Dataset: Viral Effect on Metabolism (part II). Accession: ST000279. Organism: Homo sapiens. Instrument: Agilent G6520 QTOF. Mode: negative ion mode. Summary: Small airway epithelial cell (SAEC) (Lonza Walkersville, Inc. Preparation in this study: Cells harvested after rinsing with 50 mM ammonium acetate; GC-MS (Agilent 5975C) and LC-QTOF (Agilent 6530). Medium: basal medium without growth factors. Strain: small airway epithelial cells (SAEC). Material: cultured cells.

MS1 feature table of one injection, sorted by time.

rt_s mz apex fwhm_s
1760 345.089 2.1e3 35
1760 223.029 2.1e3 49
1761 287.047 2.3e3 59
1763 555.213 2.5e3 18
1763 307.164 2.5e3 17
1763 365.235 2.2e3 15
1764 263.105 2.7e3 80
1764 377.193 2.3e3 8
1767 279.142 2.1e3 29
1769 263.046 3.1e3 18
1769 248.064 2.5e3 11
1769 285.259 1.8e3 22
1770 289.120 1.8e3 31
1770 569.214 1.7e3 23
1771 291.107 3.0e3 8
1771 446.274 2.0e3 8
1771 277.051 1.8e3 30
1772 188.943 2.4e3 48
1773 248.060 2.4e3 14
1774 117.000 2.3e3 257
1775 352.040 2.8e3 187
1775 446.278 2.0e3 9
1775 377.187 2.0e3 11
1775 460.293 1.8e3 17
1776 474.279 2.0e3 76
1776 307.165 2.0e3 12
1777 269.245 2.3e3 12
1780 417.265 2.2e3 28
1781 297.031 2.0e3 33
1781 323.210 1.9e3 15
1782 345.089 1.9e3 14
1782 609.363 1.8e3 138
1783 365.237 1.8e3 13
1784 446.274 2.3e3 33
1785 185.155 1.8e3 46
1786 297.159 4.2e3 8
1786 269.242 2.6e3 54
1786 555.208 2.4e3 75
1786 279.135 2.2e3 21
1788 435.277 2.2e3 30
